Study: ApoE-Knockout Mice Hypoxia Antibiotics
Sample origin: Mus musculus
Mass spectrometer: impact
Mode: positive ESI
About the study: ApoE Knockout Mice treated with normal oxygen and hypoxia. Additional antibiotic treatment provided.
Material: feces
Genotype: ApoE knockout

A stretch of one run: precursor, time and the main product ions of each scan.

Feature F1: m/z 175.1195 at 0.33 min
{"mzs": [91.049, 98.976, 102.094, 102.902, 102.940, 106.063, 113.055, 114.101, 116.073, 118.920, 120.956, 122.914, 123.069, 128.072, 130.100, 130.953, 131.018, 136.933, 138.965, 139.963, 149.022, 156.975, 158.974, 171.043],
 "intensities": [37, 25, 22, 27, 22, 38, 25, 31, 30, 100, 49, 21, 25, 26, 24, 23, 52, 62, 25, 30, 31, 99, 23, 27]}

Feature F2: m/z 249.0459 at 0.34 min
{"mzs": [84.960, 101.006, 102.969, 103.007, 112.922, 129.003, 130.933, 131.020, 137.032, 140.917, 143.022, 147.014, 149.001, 151.999, 153.005, 155.022, 158.927, 159.049, 161.029, 166.956, 176.938, 184.964, 186.922, 194.948, 204.932, 212.956, 214.919, 222.945],
 "intensities": [31, 13, 16, 15, 14, 39, 13, 19, 12, 46, 23, 24, 14, 14, 25, 17, 97, 13, 21, 32, 34, 13, 19, 100, 19, 13, 16, 13]}

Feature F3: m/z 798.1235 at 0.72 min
{"mzs": [51.045, 132.084, 148.082, 160.076, 161.078, 162.090, 177.105, 198.090, 266.092, 283.868, 377.993, 411.048, 435.156, 484.085, 496.045, 517.417, 534.147, 557.077, 559.147, 561.433, 587.120, 622.028, 623.052, 654.963, 658.005, 687.599, 731.973, 792.997],
 "intensities": [3, 3, 4, 100, 18, 3, 13, 3, 3, 3, 4, 3, 3, 3, 3, 4, 3, 3, 3, 3, 3, 23, 2, 3, 3, 3, 3, 3]}

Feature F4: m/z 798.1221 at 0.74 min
{"mzs": [109.032, 132.044, 134.056, 147.068, 160.076, 161.081, 176.085, 177.103, 314.179, 360.148, 390.964, 410.157, 414.123, 417.106, 424.016, 438.006, 441.058, 470.239, 523.705, 540.350, 587.578, 622.032, 623.029, 639.109, 652.962, 706.325],
 "intensities": [5, 5, 5, 5, 100, 12, 7, 18, 5, 4, 4, 5, 5, 4, 5, 6, 5, 5, 5, 6, 5, 8, 4, 4, 4, 6]}

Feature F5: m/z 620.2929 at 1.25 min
{"mzs": [125.993, 269.939, 288.933, 289.944, 290.929, 291.940, 329.961, 331.955, 333.951, 351.960, 352.944, 353.953, 373.965, 391.974, 393.970, 395.966, 411.982, 413.976, 415.973, 435.980, 455.988, 457.983, 475.994, 477.989, 478.991, 540.005, 541.008, 558.016],
 "intensities": [7, 6, 4, 7, 5, 4, 5, 12, 6, 14, 5, 6, 5, 4, 26, 5, 4, 18, 19, 4, 27, 8, 26, 46, 6, 100, 11, 35]}

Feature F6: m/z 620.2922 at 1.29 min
{"mzs": [125.992, 168.002, 248.983, 269.936, 287.945, 289.944, 291.939, 309.955, 329.961, 331.953, 333.952, 351.959, 353.956, 391.976, 393.971, 411.982, 413.977, 415.973, 416.960, 455.987, 457.986, 475.993, 477.988, 478.985, 540.005, 541.008, 558.015, 602.022],
 "intensities": [6, 5, 4, 6, 4, 7, 5, 4, 5, 17, 5, 9, 6, 4, 20, 4, 16, 21, 4, 20, 8, 24, 44, 5, 100, 10, 32, 4]}

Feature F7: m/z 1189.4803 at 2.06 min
{"mzs": [337.253, 338.255, 460.251, 462.267, 463.269, 464.266, 478.263, 479.266, 480.277, 481.280, 482.279, 496.272, 498.288, 499.290, 500.286, 514.283, 515.287, 516.296, 517.300, 1013.574, 1014.579, 1029.571, 1030.570, 1031.587, 1032.590, 1093.531, 1111.537, 1112.545],
 "intensities": [12, 3, 9, 100, 30, 6, 20, 7, 73, 18, 4, 9, 55, 14, 5, 14, 5, 13, 4, 12, 6, 7, 4, 12, 8, 3, 8, 4]}

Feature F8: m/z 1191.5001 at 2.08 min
{"mzs": [337.252, 338.256, 462.267, 463.270, 464.268, 478.260, 480.277, 481.279, 482.276, 498.287, 499.290, 500.289, 514.281, 516.298, 517.301, 995.566, 1013.577, 1014.578, 1015.579, 1029.573, 1031.584, 1032.591, 1033.590, 1093.536, 1094.536, 1111.544, 1112.545, 1113.539],
 "intensities": [12, 3, 100, 32, 10, 6, 71, 21, 5, 60, 17, 6, 3, 16, 6, 5, 14, 8, 4, 3, 13, 8, 4, 4, 2, 11, 6, 3]}

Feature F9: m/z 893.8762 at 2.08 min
{"mzs": [126.023, 208.063, 227.142, 319.241, 337.252, 338.256, 460.254, 462.267, 463.270, 464.267, 465.268, 478.261, 480.278, 481.279, 482.275, 498.287, 499.292, 500.287, 516.297],
 "intensities": [4, 3, 3, 5, 21, 5, 3, 100, 30, 11, 2, 4, 40, 13, 3, 26, 9, 3, 4]}

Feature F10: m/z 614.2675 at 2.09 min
{"mzs": [126.023, 159.117, 199.149, 208.064, 209.133, 213.164, 227.143, 227.179, 241.196, 319.241, 320.247, 337.252, 338.256, 352.157, 462.266, 463.269, 464.269, 480.275, 481.279, 498.286],
 "intensities": [9, 3, 4, 8, 5, 3, 7, 3, 3, 10, 3, 35, 10, 2, 100, 24, 7, 13, 4, 5]}

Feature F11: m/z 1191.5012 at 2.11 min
{"mzs": [126.023, 337.252, 338.256, 462.266, 463.183, 463.270, 464.267, 478.259, 480.277, 481.280, 482.277, 498.288, 499.290, 500.290, 516.297, 517.300, 995.567, 1013.571, 1014.581, 1031.588, 1032.593, 1033.591, 1093.528, 1094.537, 1111.545, 1112.541, 1113.540],
 "intensities": [2, 17, 3, 100, 2, 32, 9, 3, 74, 21, 6, 57, 16, 4, 13, 6, 2, 12, 7, 11, 8, 3, 4, 2, 8, 4, 2]}

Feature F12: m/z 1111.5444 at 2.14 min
{"mzs": [126.021, 209.135, 319.243, 337.253, 338.254, 355.260, 460.253, 462.267, 463.269, 464.267, 465.267, 478.261, 480.277, 481.279, 482.275, 496.269, 498.286, 499.289, 500.287, 514.279, 516.296, 517.299, 518.294, 520.270, 596.256, 1013.573, 1031.588, 1032.596],
 "intensities": [3, 2, 2, 17, 6, 2, 4, 100, 27, 9, 3, 9, 81, 22, 5, 2, 42, 14, 4, 3, 18, 3, 2, 3, 3, 2, 8, 3]}

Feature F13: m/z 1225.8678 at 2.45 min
{"mzs": [337.252, 355.264, 356.267, 373.240, 373.275, 374.278, 375.280, 391.284, 392.287, 817.578],
 "intensities": [4, 48, 10, 3, 100, 23, 3, 14, 3, 3]}

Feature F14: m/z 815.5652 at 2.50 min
{"mzs": [159.118, 161.133, 213.164, 245.154, 271.170, 319.242, 325.253, 335.238, 336.241, 337.253, 338.256, 343.263, 353.248, 354.251, 355.264, 356.267, 371.259, 372.262, 373.274, 374.277, 389.269, 390.272, 391.284, 392.287, 407.279, 408.282],
 "intensities": [6, 3, 2, 4, 4, 3, 3, 8, 2, 14, 3, 3, 48, 11, 100, 17, 46, 10, 81, 13, 28, 7, 21, 3, 12, 3]}

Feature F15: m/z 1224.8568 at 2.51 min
{"mzs": [337.252, 353.248, 355.264, 356.266, 371.258, 372.261, 373.274, 374.277, 375.280, 389.268, 390.271, 391.284, 392.287, 393.290, 407.278, 408.282, 817.579, 818.583],
 "intensities": [5, 5, 49, 12, 13, 4, 100, 22, 4, 10, 3, 80, 20, 2, 14, 4, 10, 6]}

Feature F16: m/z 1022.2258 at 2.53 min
{"mzs": [159.118, 337.253, 338.256, 355.264, 356.267, 357.270, 373.274, 374.277, 375.280, 391.284, 392.287, 393.290, 817.579],
 "intensities": [3, 8, 2, 63, 17, 3, 100, 25, 4, 55, 14, 3, 4]}

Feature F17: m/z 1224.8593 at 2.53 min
{"mzs": [337.252, 353.249, 355.263, 356.267, 357.270, 371.258, 372.260, 373.274, 374.277, 375.280, 389.269, 390.270, 391.284, 392.288, 393.291, 407.279, 408.281, 817.579, 818.584],
 "intensities": [7, 6, 62, 14, 3, 12, 3, 100, 28, 3, 11, 3, 68, 19, 3, 12, 4, 10, 5]}

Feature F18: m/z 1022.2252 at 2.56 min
{"mzs": [123.115, 147.116, 159.118, 337.253, 338.256, 343.260, 345.149, 353.244, 355.263, 356.265, 357.267, 371.256, 373.193, 373.273, 374.277, 375.279, 389.267, 391.283, 392.287, 407.276, 409.292, 410.296, 462.266, 480.274, 498.286, 613.280, 817.578, 818.582],
 "intensities": [2, 2, 5, 8, 4, 3, 3, 2, 71, 20, 6, 2, 2, 100, 36, 6, 4, 33, 11, 6, 7, 4, 5, 4, 3, 3, 4, 3]}

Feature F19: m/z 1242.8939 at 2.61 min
{"mzs": [355.264, 373.275, 374.278, 375.280, 391.285, 392.288, 426.322, 427.324, 431.276, 799.571, 800.574, 817.581, 818.584, 819.587],
 "intensities": [8, 100, 22, 2, 8, 2, 29, 8, 4, 4, 2, 23, 11, 3]}

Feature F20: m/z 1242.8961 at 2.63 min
{"mzs": [355.264, 356.267, 373.275, 374.277, 375.281, 391.284, 392.287, 424.306, 426.322, 427.325, 431.277, 799.569, 800.573, 817.580, 818.583, 819.586, 834.605],
 "intensities": [26, 7, 100, 22, 3, 10, 2, 2, 64, 15, 5, 5, 2, 29, 13, 4, 3]}

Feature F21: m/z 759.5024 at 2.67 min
{"mzs": [135.121, 145.102, 161.135, 184.073, 195.136, 211.152, 223.131, 245.153, 246.157, 247.171, 287.201, 305.210, 306.216, 319.243, 333.204, 337.254, 351.215, 353.242, 355.191, 355.263, 356.266, 357.269, 371.256, 373.273, 374.276, 389.269, 391.282, 407.284],
 "intensities": [3, 3, 4, 14, 3, 3, 6, 3, 3, 4, 3, 23, 9, 3, 10, 8, 5, 6, 4, 100, 27, 3, 6, 62, 12, 3, 3, 3]}

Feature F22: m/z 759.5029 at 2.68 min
{"mzs": [133.101, 135.117, 145.102, 159.116, 184.074, 207.139, 223.134, 241.194, 247.172, 259.166, 261.184, 287.204, 305.211, 306.216, 313.211, 319.245, 333.209, 337.251, 338.252, 343.265, 353.255, 355.263, 356.266, 357.273, 371.257, 373.273, 374.275, 389.268],
 "intensities": [3, 4, 3, 5, 18, 3, 4, 4, 5, 3, 5, 5, 23, 6, 3, 3, 4, 7, 4, 4, 3, 100, 31, 4, 4, 50, 10, 4]}

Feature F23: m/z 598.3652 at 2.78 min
{"mzs": [124.077, 180.103, 181.106, 182.108, 303.171, 304.174, 305.181, 345.177, 470.262],
 "intensities": [3, 100, 21, 3, 11, 7, 3, 2, 2]}

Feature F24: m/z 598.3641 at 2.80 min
{"mzs": [124.076, 180.103, 181.106, 182.109, 303.170, 304.173, 305.179, 344.169, 345.181, 464.284, 470.263],
 "intensities": [5, 100, 26, 4, 13, 8, 3, 2, 3, 2, 3]}

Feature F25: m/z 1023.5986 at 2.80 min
{"mzs": [180.103, 192.043, 202.082, 300.190, 313.151, 314.153, 315.169, 325.154, 326.153, 327.163, 365.135, 462.276, 480.278, 490.228, 492.242, 500.323, 504.277, 520.268, 615.314, 616.315, 617.245, 617.327, 618.333, 619.343, 631.282, 632.284, 633.285, 696.021],
 "intensities": [2, 2, 3, 2, 26, 8, 3, 22, 6, 4, 3, 3, 3, 5, 2, 3, 2, 2, 100, 36, 3, 29, 12, 3, 5, 2, 2, 2]}

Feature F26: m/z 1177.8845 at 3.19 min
{"mzs": [339.269, 340.272, 357.281, 358.283, 359.286, 375.290, 376.293, 393.299, 767.579, 785.592, 786.594, 787.596],
 "intensities": [9, 2, 100, 42, 3, 27, 6, 2, 3, 21, 9, 2]}

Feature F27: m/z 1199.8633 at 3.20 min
{"mzs": [415.283, 416.286, 417.288, 433.293, 434.296, 807.572, 808.575, 809.576],
 "intensities": [100, 26, 3, 23, 7, 16, 9, 2]}

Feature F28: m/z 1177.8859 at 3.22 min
{"mzs": [339.269, 340.272, 357.281, 358.283, 359.286, 375.290, 376.293, 393.300, 767.580, 785.592, 786.595],
 "intensities": [8, 2, 100, 39, 3, 22, 5, 2, 2, 15, 7]}

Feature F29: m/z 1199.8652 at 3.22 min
{"mzs": [413.266, 415.283, 416.286, 417.288, 433.293, 434.296, 807.573, 808.576],
 "intensities": [5, 100, 25, 3, 23, 6, 15, 8]}

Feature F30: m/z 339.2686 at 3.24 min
{"mzs": [93.074, 95.087, 121.103, 131.098, 132.089, 133.101, 143.086, 145.104, 147.117, 155.084, 157.100, 184.213, 185.137, 186.223, 199.145, 200.202, 202.215, 213.165, 225.162, 227.183, 227.219, 243.165, 253.197, 265.192, 279.213, 321.256, 337.253, 339.269],
 "intensities": [37, 39, 43, 39, 42, 39, 56, 59, 70, 59, 37, 68, 38, 77, 63, 78, 100, 61, 35, 48, 39, 60, 36, 40, 36, 87, 46, 37]}

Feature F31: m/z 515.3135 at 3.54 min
{"mzs": [86.097, 104.107, 146.983, 164.994, 184.075, 313.274, 314.277, 335.259, 415.223, 459.247, 460.251, 478.328, 479.333, 515.311],
 "intensities": [4, 32, 29, 2, 4, 27, 4, 2, 4, 100, 13, 3, 2, 2]}

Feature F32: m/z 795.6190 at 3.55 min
{"mzs": [104.108, 184.074, 185.077, 258.111, 313.274, 459.240, 478.330, 479.331, 480.326, 496.207, 496.339, 497.342, 498.348, 518.315],
 "intensities": [30, 71, 5, 4, 3, 2, 13, 3, 3, 2, 100, 29, 6, 3]}

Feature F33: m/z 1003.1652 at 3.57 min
{"mzs": [86.096, 104.107, 105.110, 184.074, 185.076, 313.275, 459.248, 460.251, 461.259, 478.329, 479.330, 496.340, 497.343, 498.341, 508.339, 510.354, 518.321, 519.324, 520.324, 991.668, 992.672, 993.674],
 "intensities": [2, 39, 3, 42, 2, 3, 27, 7, 2, 7, 2, 100, 30, 7, 5, 5, 87, 23, 4, 16, 9, 2]}

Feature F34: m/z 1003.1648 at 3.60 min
{"mzs": [104.107, 105.111, 184.074, 185.077, 459.249, 460.251, 478.328, 496.340, 497.344, 498.342, 508.337, 510.353, 511.362, 518.322, 519.324, 520.326, 599.440, 991.669, 992.672, 993.676],
 "intensities": [34, 2, 42, 3, 28, 7, 7, 100, 30, 6, 4, 3, 2, 79, 21, 3, 3, 14, 9, 3]}

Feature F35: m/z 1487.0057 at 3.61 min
{"mzs": [104.107, 184.074, 478.328, 496.341, 497.343, 498.346, 510.358, 599.441, 991.673, 992.675, 993.679],
 "intensities": [9, 13, 4, 100, 29, 6, 4, 5, 45, 27, 8]}

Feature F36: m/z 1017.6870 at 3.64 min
{"mzs": [104.107, 184.075, 185.077, 459.247, 460.253, 478.330, 496.339, 497.342, 498.344, 518.320, 519.326, 520.330, 522.355, 523.359, 524.362, 1014.655, 1017.685],
 "intensities": [19, 100, 5, 11, 4, 4, 51, 13, 2, 26, 12, 4, 36, 9, 2, 3, 14]}

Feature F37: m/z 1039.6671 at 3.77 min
{"mzs": [86.095, 104.107, 105.111, 146.982, 184.074, 459.248, 460.253, 485.263, 486.263, 496.343, 497.346, 504.345, 510.355, 518.320, 519.322, 520.332, 522.354, 523.359, 532.339, 536.367, 544.336, 545.339, 546.349, 599.440, 1039.669],
 "intensities": [3, 62, 2, 3, 40, 22, 4, 24, 8, 6, 2, 7, 3, 60, 18, 3, 100, 14, 3, 3, 61, 19, 3, 2, 17]}

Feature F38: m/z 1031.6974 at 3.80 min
{"mzs": [104.107, 184.074, 185.078, 258.121, 339.287, 459.248, 460.249, 473.261, 474.258, 485.268, 492.344, 496.334, 504.341, 510.355, 511.356, 512.365, 518.321, 519.321, 522.283, 522.353, 523.357, 524.363, 532.332, 533.339, 544.331, 545.341, 613.401, 1031.701],
 "intensities": [38, 83, 11, 4, 4, 8, 4, 10, 4, 9, 10, 7, 4, 84, 28, 6, 23, 13, 9, 100, 24, 9, 12, 11, 22, 5, 5, 27]}

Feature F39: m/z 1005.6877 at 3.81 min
{"mzs": [86.100, 104.107, 105.112, 184.074, 185.074, 258.118, 459.247, 473.257, 478.325, 479.339, 480.337, 481.339, 482.358, 496.247, 496.339, 497.343, 498.343, 506.488, 510.355, 511.359, 518.322, 522.354, 523.358, 524.360, 532.341, 533.347, 544.333, 1005.689],
 "intensities": [5, 35, 12, 46, 7, 6, 5, 7, 6, 6, 13, 8, 15, 7, 100, 30, 7, 7, 86, 28, 8, 35, 17, 7, 14, 8, 18, 23]}

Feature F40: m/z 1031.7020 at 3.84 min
{"mzs": [104.106, 105.111, 184.075, 185.075, 459.248, 473.261, 480.276, 485.228, 485.265, 486.264, 492.346, 504.347, 505.353, 510.353, 511.360, 512.363, 518.323, 519.326, 522.355, 523.357, 524.365, 532.340, 533.344, 536.371, 537.369, 544.339, 545.345, 1031.704],
 "intensities": [33, 5, 61, 7, 4, 7, 3, 3, 7, 3, 6, 6, 5, 100, 24, 8, 7, 7, 94, 35, 8, 12, 3, 3, 3, 12, 4, 32]}

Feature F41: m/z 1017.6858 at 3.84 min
{"mzs": [104.106, 184.075, 185.077, 459.250, 473.264, 474.278, 478.328, 485.256, 486.271, 496.339, 497.342, 498.341, 504.347, 505.349, 510.354, 511.355, 512.363, 518.324, 519.326, 522.354, 523.356, 524.362, 532.343, 544.335, 545.296, 545.346, 546.336, 1017.692],
 "intensities": [45, 75, 7, 6, 6, 5, 6, 6, 5, 100, 28, 7, 12, 4, 80, 9, 5, 10, 8, 83, 27, 9, 10, 24, 5, 8, 4, 25]}

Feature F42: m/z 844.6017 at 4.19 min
{"mzs": [86.097, 104.107, 105.110, 146.983, 267.175, 341.303, 342.308, 443.249, 487.279, 488.282, 489.285, 546.353, 547.355, 548.357],
 "intensities": [4, 38, 3, 8, 2, 6, 3, 2, 70, 22, 3, 100, 28, 5]}

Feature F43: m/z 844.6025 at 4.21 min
{"mzs": [87.104, 104.107, 105.110, 146.984, 341.301, 342.314, 487.280, 488.282, 489.285, 546.352, 547.354, 548.357],
 "intensities": [2, 30, 4, 7, 4, 3, 66, 21, 4, 100, 27, 5]}

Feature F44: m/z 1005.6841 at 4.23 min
{"mzs": [104.106, 184.074, 185.077, 487.277, 506.360, 507.365, 524.370, 525.372, 526.376, 546.349, 547.352],
 "intensities": [15, 34, 4, 5, 5, 2, 100, 26, 6, 12, 2]}

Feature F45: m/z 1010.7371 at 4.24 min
{"mzs": [104.107, 105.109, 184.075, 185.079, 487.280, 488.282, 489.279, 507.366, 524.371, 525.375, 526.375, 527.379, 546.352, 547.356, 548.359],
 "intensities": [31, 3, 13, 5, 33, 10, 2, 3, 20, 14, 6, 3, 100, 32, 6]}

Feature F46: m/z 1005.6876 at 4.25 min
{"mzs": [104.107, 184.074, 487.281, 506.362, 524.370, 525.375, 526.376, 546.350, 547.350],
 "intensities": [20, 30, 4, 6, 100, 34, 6, 8, 2]}

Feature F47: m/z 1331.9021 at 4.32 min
{"mzs": [104.107, 105.112, 184.076, 487.280, 488.194, 488.283, 489.283, 524.367, 525.369, 526.382, 538.386, 543.857, 546.238, 546.352, 547.357, 548.355, 609.445, 858.284, 1066.707, 1067.706, 1069.719, 1070.605, 1070.713, 1071.721, 1328.715],
 "intensities": [25, 2, 7, 28, 2, 4, 5, 12, 3, 3, 5, 4, 3, 100, 20, 9, 2, 2, 3, 2, 22, 4, 16, 8, 2]}

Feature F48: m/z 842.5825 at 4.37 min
{"mzs": [86.093, 87.102, 96.043, 104.107, 105.110, 125.001, 146.984, 184.071, 189.121, 216.917, 253.194, 310.309, 346.260, 410.177, 487.162, 487.278, 488.281, 489.279, 495.100, 498.207, 524.375, 546.351, 547.356, 548.360, 551.091, 839.526, 839.578, 840.569],
 "intensities": [3, 3, 3, 44, 7, 3, 8, 5, 3, 3, 4, 4, 3, 3, 10, 79, 26, 7, 3, 3, 4, 100, 27, 3, 3, 3, 3, 4]}

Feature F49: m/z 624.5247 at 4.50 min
{"mzs": [323.256, 324.259, 325.236, 331.955, 351.962, 393.970, 415.972, 455.986, 475.995, 477.989, 540.005, 541.008, 558.017, 622.028],
 "intensities": [67, 16, 5, 2, 2, 5, 2, 3, 3, 6, 15, 2, 5, 100]}

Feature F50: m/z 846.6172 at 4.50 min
{"mzs": [86.096, 104.107, 105.112, 146.982, 487.279, 488.284, 489.287, 546.353, 547.354, 548.355],
 "intensities": [3, 46, 6, 5, 84, 20, 5, 100, 26, 6]}

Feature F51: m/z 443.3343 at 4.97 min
{"mzs": [102.088, 116.073, 131.087, 133.096, 135.123, 145.049, 145.104, 149.096, 161.090, 165.091, 166.097, 175.149, 184.173, 201.135, 220.179, 226.092, 227.187, 247.237, 261.133, 283.263, 284.269, 300.290, 340.318, 348.235, 382.323, 440.408, 441.414, 443.334],
 "intensities": [9, 7, 9, 10, 8, 7, 10, 23, 7, 12, 9, 13, 8, 8, 8, 8, 8, 8, 11, 21, 16, 9, 22, 8, 8, 11, 14, 100]}
